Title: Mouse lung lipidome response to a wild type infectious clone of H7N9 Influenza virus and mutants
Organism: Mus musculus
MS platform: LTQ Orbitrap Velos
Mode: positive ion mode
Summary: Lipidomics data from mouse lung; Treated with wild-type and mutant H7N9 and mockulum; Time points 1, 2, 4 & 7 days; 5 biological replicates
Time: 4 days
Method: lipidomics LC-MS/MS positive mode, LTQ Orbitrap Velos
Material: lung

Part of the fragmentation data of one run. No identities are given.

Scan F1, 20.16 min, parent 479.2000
117.010 ... 33
127.016 ... 33
147.021 ... 29
165.031 ... 6
179.047 ... 20
195.041 ... 8
209.057 ... 15
211.052 ... 4
227.068 ... 9
243.018 ... 22
273.029 ... 100
323.177 ... 9
353.188 ... 14
419.256 ... 4
423.134 ... 5
479.196 ... 35

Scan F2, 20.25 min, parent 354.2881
103.056 ... 100
175.061 ... 73
267.004 ... 7
309.247 ... 5
313.182 ... 5
336.334 ... 10
337.249 ... 34

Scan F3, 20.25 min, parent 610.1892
149.045 ... 17
167.055 ... 3
184.073 ... 3
221.085 ... 26
239.095 ... 14
266.999 ... 4
281.052 ... 17
285.010 ... 30
299.062 ... 20
344.978 ... 5
355.070 ... 100
400.986 ... 11
415.038 ... 8
418.996 ... 7
566.398 ... 3

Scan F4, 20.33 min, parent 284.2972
97.110 ... 7
123.124 ... 4
151.163 ... 4
156.133 ... 4
158.096 ... 6
166.182 ... 5
184.056 ... 6
193.053 ... 15
209.096 ... 5
223.225 ... 5
224.115 ... 6
225.024 ... 17
226.104 ... 8
229.183 ... 5
231.063 ... 4
239.146 ... 57
240.239 ... 11
242.127 ... 3
243.212 ... 9
248.218 ... 9
249.261 ... 10
252.088 ... 9
256.291 ... 10
266.201 ... 100
267.077 ... 98

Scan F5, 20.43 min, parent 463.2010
147.021 ... 4
161.036 ... 22
163.052 ... 31
165.068 ... 7
177.068 ... 25
179.047 ... 14
181.062 ... 3
193.063 ... 62
197.058 ... 3
211.073 ... 10
243.019 ... 4
257.034 ... 100
419.248 ... 7
420.256 ... 7

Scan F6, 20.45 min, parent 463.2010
193.128 ... 6
196.989 ... 7
257.017 ... 100
378.178 ... 3
381.227 ... 4
401.337 ... 6
402.327 ... 5
405.279 ... 7
407.067 ... 15
418.235 ... 4
419.355 ... 9
420.355 ... 13
427.203 ... 4
431.186 ... 4
445.346 ... 32
446.138 ... 98

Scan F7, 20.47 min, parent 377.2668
89.027 ... 7
99.105 ... 9
113.087 ... 12
137.127 ... 8
146.973 ... 7
177.169 ... 14
195.047 ... 64
247.113 ... 30
251.190 ... 10
255.210 ... 10
261.109 ... 8
271.270 ... 7
285.286 ... 15
303.243 ... 10
305.186 ... 9
314.293 ... 18
317.169 ... 7
319.145 ... 21
321.008 ... 22
321.949 ... 9
331.358 ... 15
332.216 ... 23
334.119 ... 8
341.162 ... 23
345.288 ... 8
359.279 ... 100
360.346 ... 33
361.099 ... 31

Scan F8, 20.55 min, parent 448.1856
371.102 ... 14
372.063 ... 100
403.419 ... 10
404.124 ... 28
431.076 ... 10

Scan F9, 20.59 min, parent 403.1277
97.874 ... 3
197.094 ... 4
202.197 ... 9
219.170 ... 3
269.055 ... 4
273.095 ... 4
283.217 ... 100
284.252 ... 30
293.313 ... 3
297.212 ... 6
299.139 ... 4
321.019 ... 6
322.243 ... 9
329.055 ... 20
330.223 ... 4
340.326 ... 6
343.198 ... 18
344.079 ... 4
345.234 ... 10
347.133 ... 4
357.122 ... 6
358.202 ... 20
359.198 ... 6
366.725 ... 4
367.358 ... 8
384.418 ... 7
385.233 ... 38
386.168 ... 9

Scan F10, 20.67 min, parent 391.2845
113.069 ... 34
148.974 ... 99
166.999 ... 26
260.975 ... 27
279.119 ... 100
373.327 ... 12

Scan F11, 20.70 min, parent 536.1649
104.107 ... 4
147.066 ... 6
149.045 ... 58
167.056 ... 12
173.081 ... 12
184.073 ... 10
221.085 ... 12
223.064 ... 10
225.043 ... 6
239.096 ... 6
281.052 ... 75
299.062 ... 100
326.966 ... 7
341.018 ... 10
344.977 ... 25
359.029 ... 14
415.037 ... 38

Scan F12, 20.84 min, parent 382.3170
103.067 ... 100
175.123 ... 46
319.229 ... 6
322.209 ... 6
337.115 ... 30
337.949 ... 4
340.305 ... 4
341.264 ... 3
346.262 ... 3
347.217 ... 3
364.347 ... 33
365.330 ... 5
